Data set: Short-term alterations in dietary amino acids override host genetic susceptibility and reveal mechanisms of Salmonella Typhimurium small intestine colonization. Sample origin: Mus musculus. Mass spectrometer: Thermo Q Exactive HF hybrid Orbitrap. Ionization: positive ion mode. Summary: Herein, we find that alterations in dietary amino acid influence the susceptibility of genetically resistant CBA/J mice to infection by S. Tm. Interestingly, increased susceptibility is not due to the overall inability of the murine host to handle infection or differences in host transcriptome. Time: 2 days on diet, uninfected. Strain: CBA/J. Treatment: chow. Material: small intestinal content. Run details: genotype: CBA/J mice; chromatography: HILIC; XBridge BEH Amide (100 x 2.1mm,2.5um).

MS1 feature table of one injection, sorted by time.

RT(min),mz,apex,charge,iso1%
5.84,209.1034,3.4e6,1,11
5.85,129.1022,4.6e5,-,-
5.85,423.0898,1.5e6,1,16
5.85,221.0922,5.3e5,1,13
5.86,146.1289,1.4e6,1,8
5.86,408.1192,6.9e5,1,22
5.86,205.0708,5.6e5,-,-
5.86,74.0964,3.5e6,-,-
5.87,74.0964,3.3e6,-,-
5.89,228.1456,2.4e6,-,-
5.89,303.1550,7.7e5,-,-
5.92,695.3780,1.4e6,1,36
5.94,182.0813,1.9e6,-,-
5.95,104.0707,4.4e5,-,-
5.96,486.2921,8.3e5,1,21
5.96,508.2742,6.8e5,1,22
5.98,126.1365,2.8e6,-,-
5.98,168.0656,2.5e6,-,-
5.98,223.1078,1.1e6,-,-
5.98,103.0867,7.3e5,-,-
5.98,86.0605,1.2e6,1,5
5.98,123.0440,1.4e6,-,-
5.98,189.0693,4.9e5,1,11
5.98,389.2028,4.4e5,-,-
5.99,114.0662,8.2e5,-,-
5.99,245.1244,5.8e5,-,-
5.99,304.1866,5.1e5,-,-
5.99,688.3873,4.8e5,-,-
5.99,326.1683,4.7e5,1,17
6.00,145.0721,6.9e5,-,-
6.00,324.1797,4.6e5,-,-
6.02,138.1026,1.1e6,-,-
6.02,233.1496,6.9e5,-,-
6.02,204.0632,6.0e5,-,-
6.02,150.0774,7.0e5,-,-
6.03,600.2913,6.1e5,1,40
6.03,226.0822,5.0e5,-,-
6.03,147.0441,1.8e6,-,-
6.03,119.0491,1.8e6,-,-
6.04,224.1393,1.4e6,-,-
6.04,91.0545,1.0e6,1,9
6.04,95.0494,7.1e5,-,-
6.04,123.0440,3.3e6,1,9
6.04,306.1446,1.9e6,1,18
6.05,119.0899,2.3e6,1,9
6.05,213.1233,1.5e6,1,13
6.05,799.4555,4.7e5,-,-
6.06,255.0975,6.5e5,1,13
6.06,138.1026,3.4e6,1,8
6.06,147.0441,1.4e6,1,12
6.06,73.0841,7.1e5,-,-
6.06,754.3400,4.9e5,-,-
6.06,456.2814,4.4e5,1,30
6.06,238.1186,4.3e5,-,-
6.07,260.1604,1.6e6,-,-
6.07,702.3065,9.3e5,-,-
6.07,401.1851,8.6e5,-,-
6.07,345.2130,9.0e5,-,-
6.07,330.2021,6.1e5,1,24
6.07,294.1545,4.4e5,-,-
6.08,202.0710,1.2e6,1,8
6.08,297.1444,7.0e5,-,-
6.09,359.2286,1.7e6,1,18
6.09,401.2393,1.4e6,1,24
6.09,217.1183,7.0e5,1,14
6.09,959.5204,4.5e5,-,-
6.09,285.1555,4.3e5,-,-
6.09,289.1392,3.3e6,1,14
6.09,189.1234,3.2e6,1,9
6.09,271.1399,1.8e6,1,11
6.09,357.2130,1.3e6,-,-
6.09,154.0499,7.4e5,-,-
6.09,316.1866,1.1e6,-,-
6.09,511.2510,9.6e5,1,26
6.09,825.9214,5.7e5,2,88
6.09,561.3240,5.5e5,1,30
6.09,836.9124,4.7e5,2,112
6.10,148.0604,1.2e6,-,-
6.10,160.0968,3.1e6,1,7
6.10,158.0924,1.3e6,1,7
6.10,186.0873,6.8e5,-,-
6.11,423.2211,1.6e6,1,19
6.11,183.0847,1.2e6,-,-
6.11,381.2105,1.1e6,-,-
6.11,174.1125,3.7e6,1,9
6.11,614.2906,3.7e6,1,26
6.11,533.2329,1.3e6,1,23
6.11,211.1053,8.8e5,1,8
6.11,583.3060,6.5e5,1,22
6.11,847.9034,4.9e5,2,102
6.11,940.9534,4.7e5,2,115
6.11,338.1682,4.4e5,-,-
6.12,495.2964,1.4e6,1,33
6.12,162.1125,8.4e5,-,-
6.12,165.1313,8.3e5,-,-
6.12,347.0947,7.5e5,1,16
6.12,962.9358,6.8e5,2,94
6.12,277.0893,5.2e5,-,-
6.12,869.8857,4.6e5,2,95
6.12,918.9716,4.6e5,2,86
6.12,251.1365,2.7e6,1,10
6.12,217.0683,2.5e6,1,9
6.12,636.2725,1.6e6,1,31
6.13,126.1365,1.9e6,-,-
6.13,162.0502,1.2e6,-,-
6.13,171.1641,4.8e5,-,-
6.14,174.1125,3.1e6,-,-
6.14,162.1125,1.4e6,-,-
6.14,241.1546,3.6e6,-,-
6.14,196.1809,1.2e6,1,12
6.14,122.0633,1.0e6,-,-
6.14,105.0369,8.8e5,-,-
6.15,245.1495,1.2e6,1,13
6.15,196.0945,1.3e6,1,9
6.15,160.0345,1.2e6,-,-
6.15,158.9640,8.3e5,-,-
6.16,193.1510,3.2e6,-,-
6.16,170.1627,8.3e5,-,-
6.16,187.1077,4.6e5,-,-
6.16,165.1314,1.7e6,1,8
6.17,162.1125,1.9e6,1,9
6.19,70.0651,7.7e5,-,-
6.20,162.1125,1.3e6,-,-
6.20,351.2640,7.7e5,1,21
6.20,228.0218,4.7e5,-,-
6.20,263.1365,4.4e5,-,-
6.21,160.0345,3.6e6,1,7
6.21,296.0092,1.2e6,1,8
6.21,849.4245,5.2e5,1,49
6.23,702.8630,3.2e6,1,11
6.23,770.8504,2.6e6,1,13
6.23,906.8251,1.4e6,1,16
6.23,736.8565,6.6e5,1,14
6.23,804.8440,6.4e5,-,-
6.23,668.8693,6.0e5,-,-
6.23,126.0219,5.7e5,-,-
6.23,70.0651,5.6e5,-,-
6.23,872.8314,5.1e5,-,-
6.23,1042.7998,4.8e5,1,18
6.23,225.1233,4.7e5,-,-
6.23,838.8378,1.8e6,-,-
6.23,974.8125,9.0e5,1,20
6.24,172.1723,1.4e6,-,-
6.24,162.1125,8.4e5,-,-
6.25,154.0951,1.2e6,-,-
6.25,169.9859,1.0e6,1,3
6.25,213.1233,6.3e5,-,-
6.26,148.0039,4.7e5,-,-
6.27,126.0219,1.7e6,-,-
6.27,169.9859,1.2e6,-,-
6.27,305.9605,5.4e5,-,-
6.27,243.1340,4.6e5,-,-
6.27,655.3335,1.6e6,1,35
6.28,162.1125,1.9e6,-,-
6.28,225.1459,1.9e6,1,9
6.28,169.0948,5.1e5,-,-
6.28,215.1391,8.6e5,1,11
6.29,270.1560,3.6e6,-,-
6.30,126.0220,1.8e6,1,3
6.30,154.0951,1.8e6,1,6
6.30,309.1668,7.0e5,1,16
6.30,189.1235,5.8e5,-,-
6.30,132.1132,9.8e5,-,-
6.31,74.0964,3.0e6,-,-
6.31,699.3402,5.1e5,2,82
6.32,184.0946,1.2e6,1,8
6.32,879.4292,8.2e5,2,95
6.32,890.4202,5.3e5,2,88
6.33,868.4382,1.4e6,2,99
6.33,217.0698,5.9e5,1,9
6.33,74.0964,3.2e6,-,-
6.35,857.4474,2.3e6,2,96
6.35,116.0706,1.3e6,-,-
6.35,160.0969,1.1e6,1,8
6.36,757.3702,1.2e6,1,35
6.37,200.1395,9.4e5,1,10
6.38,497.2331,4.8e5,1,20
6.39,319.0999,6.2e5,1,14
6.42,497.1336,5.3e5,-,-
6.43,280.1292,7.0e5,-,-
6.45,260.1605,6.9e5,-,-
6.46,153.1585,1.8e6,-,-
6.46,213.1234,1.6e6,-,-
6.46,387.1471,1.2e6,1,13
6.46,259.0925,5.7e5,1,11
6.46,367.1434,4.5e5,1,20
6.46,266.1598,2.9e6,1,14
6.46,203.0527,2.2e6,1,7
6.46,171.1690,1.9e6,-,-
6.46,282.1423,9.4e5,1,12
6.46,290.1709,8.1e5,-,-
6.46,207.0725,6.8e5,1,8
6.46,288.1077,5.7e5,-,-
6.46,747.4032,4.9e5,1,40
6.46,221.0422,4.2e5,-,-
6.47,312.1528,9.3e5,-,-
6.47,302.1110,5.6e5,-,-
6.47,769.3852,5.3e5,1,40
6.47,285.1014,4.7e5,1,13
6.47,317.1819,2.1e6,-,-
6.47,242.0958,4.2e5,-,-
6.48,353.1794,1.5e6,1,15
6.48,233.1496,8.2e5,1,11
6.48,331.1975,1.2e6,1,16
6.49,381.2107,4.5e5,-,-
6.50,143.0816,1.5e6,1,6
6.50,482.2586,7.2e5,1,23
6.50,295.1289,7.1e5,1,16
6.51,209.1034,1.1e6,1,10
6.51,244.1115,1.1e6,1,11
6.51,114.0662,6.3e5,-,-
6.51,74.0964,3.3e6,-,-
6.51,258.1198,4.4e5,-,-
6.52,246.1449,3.3e6,1,11
6.53,156.0326,1.9e6,-,-
6.54,246.1085,5.1e5,1,12
6.54,95.0607,7.3e5,1,6
6.55,190.1075,2.1e6,-,-
6.55,156.0326,2.8e6,-,-
6.55,460.2764,8.0e5,-,-
6.55,125.0903,5.5e5,-,-
6.56,580.2613,5.3e5,-,-
6.56,502.2871,5.0e5,-,-
6.56,586.3082,4.8e5,-,-
6.57,156.0325,3.0e6,1,4
6.57,178.0146,5.8e5,-,-
6.57,251.1139,4.9e5,1,14
6.58,430.2660,4.8e5,1,21
6.59,239.1139,1.2e6,-,-
6.59,208.1810,1.1e6,1,13
6.60,251.1060,4.9e5,-,-
6.61,494.2585,2.0e6,1,23
6.61,472.2766,1.9e6,1,21
6.61,225.1459,8.5e5,1,11
6.61,524.2692,5.0e5,-,-
6.62,383.2288,5.1e5,-,-
6.62,226.0710,4.9e5,-,-
6.62,241.1159,2.1e6,1,10
6.62,266.0748,8.0e5,1,11
6.63,302.1710,1.5e6,-,-
6.63,346.1972,1.1e6,-,-
6.63,253.1183,8.9e5,1,13
6.63,244.0929,5.5e5,-,-
6.63,355.1611,5.1e5,-,-
6.63,332.1815,4.2e5,-,-
6.63,271.1400,5.3e5,1,14
6.63,365.1054,4.6e5,1,14
6.64,261.1445,2.0e6,1,12
6.64,465.2820,4.6e5,-,-
6.65,321.1155,8.9e5,1,13
6.65,312.1526,7.7e5,1,13
6.65,1014.0442,7.5e5,2,99
6.65,294.1546,1.5e6,-,-
6.65,1003.0533,1.2e6,2,114
6.65,609.3217,1.1e6,1,26
6.65,587.3398,1.1e6,1,28
6.65,383.1158,4.7e5,1,15
6.65,838.4302,4.3e5,1,43
6.66,324.1527,5.8e5,-,-
6.66,247.1289,7.6e5,-,-
6.67,310.1760,2.2e6,1,17
6.67,463.2185,9.8e5,1,25
6.67,155.0816,7.0e5,-,-
6.67,509.2761,4.4e5,1,29
6.68,273.1193,5.3e5,1,15
6.69,184.0718,3.7e6,-,-
6.69,328.1866,2.3e6,1,17
6.69,637.3165,7.8e5,1,28
6.69,482.2585,5.9e5,-,-
6.69,242.1499,4.6e5,-,-
6.69,353.1794,3.1e6,1,15
6.69,615.3347,1.1e6,-,-
6.69,211.0714,7.7e5,1,13
6.69,724.3509,7.3e5,-,-
6.69,197.0898,5.6e5,-,-
6.69,159.0765,4.8e5,-,-
6.69,333.1556,4.7e5,1,17
6.70,141.0659,6.2e5,-,-
6.70,400.1615,5.0e5,1,26
6.70,207.0799,6.9e5,-,-
6.71,74.0964,3.4e6,-,-
6.71,460.2764,1.1e6,1,22
6.71,206.0537,5.1e5,-,-
6.72,130.0499,2.7e6,1,6
6.72,190.1268,2.1e6,1,4
6.72,118.0862,9.5e5,-,-
6.72,369.1744,4.5e5,1,18
6.72,331.1975,2.8e6,1,17
6.72,211.1054,1.4e6,1,8
6.73,188.1030,9.6e5,1,7
6.73,347.1924,6.6e5,1,17
6.73,260.1605,7.1e5,1,12
6.74,175.1078,3.5e6,1,8
6.74,258.1561,8.1e5,-,-
6.75,875.4958,6.7e5,-,-
6.75,611.2832,5.0e5,1,28
6.75,589.3013,8.0e5,1,34
6.75,375.1696,6.3e5,1,18
6.76,456.2815,1.5e6,1,22
6.76,154.0976,9.0e5,1,8
6.76,478.2636,1.6e6,-,-
6.76,731.3543,8.5e5,1,38
6.76,853.5138,7.6e5,1,49
6.76,721.3724,7.1e5,1,32
6.76,743.3544,5.9e5,1,33
6.76,807.3879,4.7e5,1,43
6.76,449.2030,4.2e5,-,-
6.77,143.0816,2.8e6,1,7
6.77,160.0969,4.3e5,-,-
6.79,148.0427,9.7e5,-,-
6.79,362.1920,8.2e5,1,18
6.79,290.1710,1.6e6,-,-
6.79,292.2019,1.6e6,1,16
6.79,312.1528,6.6e5,1,13
6.79,246.1449,6.0e5,-,-
6.81,215.1504,2.7e6,1,10
6.81,343.1975,8.4e5,-,-
6.82,134.0812,2.0e6,1,6
6.82,294.1448,8.3e5,1,16
6.82,495.3289,5.3e5,1,31
6.82,316.1867,7.3e5,-,-
6.82,310.1396,4.7e5,1,18
6.83,458.2607,9.6e5,-,-
6.83,266.1598,2.7e6,1,13
6.84,276.1554,1.5e6,1,13
6.84,344.1815,6.8e5,1,17
6.85,237.1346,5.4e5,-,-
6.85,178.1075,4.3e5,-,-
6.86,219.0105,7.1e5,-,-
6.86,320.1240,1.4e6,1,17
6.86,319.1400,7.2e5,-,-
6.86,315.1661,8.1e5,1,14
6.87,616.8189,1.7e6,2,67
6.87,185.1398,4.6e5,1,12
6.87,305.1343,1.3e6,1,13
6.88,212.1030,2.1e6,1,10
6.89,385.2192,5.7e5,1,18
6.89,259.1037,1.0e6,-,-
6.89,200.1030,4.3e5,-,-
6.90,186.1238,8.3e5,-,-
6.90,916.4771,4.6e5,-,-
6.90,260.1605,2.1e6,-,-
6.90,203.1139,5.3e5,-,-
6.91,625.8060,5.8e5,2,69
6.92,615.3247,1.1e6,1,29
6.92,191.1009,4.6e5,-,-
6.93,318.1659,1.8e6,1,14
6.93,859.9661,5.7e5,2,85
6.93,407.2288,5.7e5,1,21
6.93,240.0359,5.6e5,-,-
6.93,290.1346,4.9e5,-,-
6.93,342.1296,1.2e6,1,16
6.93,280.0903,1.1e6,1,11
6.93,322.2124,4.4e5,-,-
6.93,295.1289,3.2e6,-,-
6.93,277.1183,1.6e6,1,16
6.94,850.4482,6.7e5,2,92
6.94,687.3823,4.8e5,1,35
6.95,713.4322,1.0e6,2,76
6.95,876.9511,8.5e5,2,110
6.95,357.2131,8.1e5,1,21
6.95,995.4783,4.7e5,1,62
6.95,269.1107,4.7e5,-,-
6.95,534.1906,4.7e5,1,20
6.95,229.1184,2.3e6,1,11
6.95,296.1321,5.1e5,-,-
6.96,272.1339,1.2e6,-,-
6.96,255.1074,9.4e5,1,11
6.96,984.9888,1.6e6,2,64
6.97,124.0394,6.1e5,-,-
6.97,300.1654,5.3e5,-,-
6.97,348.1764,6.5e5,-,-
6.97,256.0816,2.0e6,1,14
6.97,230.1136,1.5e6,1,9
6.97,268.1267,6.6e5,1,13
6.98,228.1344,1.1e6,-,-
6.98,479.2976,9.0e5,1,23
6.98,995.9799,4.7e5,-,-
6.98,984.4873,1.4e6,-,-
6.98,303.1662,1.1e6,1,17
6.98,216.0980,7.8e5,1,10
6.98,388.1349,7.6e5,-,-
6.98,659.3874,6.1e5,1,32
6.98,279.1009,5.5e5,-,-
6.99,903.2344,1.4e6,-,-
6.99,903.4851,7.2e5,-,-
6.99,609.3719,4.9e5,1,28
6.99,164.0919,7.3e5,-,-
7.00,126.1026,1.4e6,-,-
7.00,74.0964,3.6e6,-,-
7.00,902.7331,3.2e6,1,10
7.00,902.4826,3.0e6,2,80
7.00,219.1340,2.7e6,1,10
7.00,485.2507,2.1e6,1,29
7.00,902.2319,1.7e6,-,-
7.00,301.1506,1.3e6,1,15
7.00,277.0854,8.7e5,1,13
7.01,206.1653,3.5e6,-,-
7.01,408.1545,4.3e5,-,-
7.01,412.2447,7.6e5,2,46
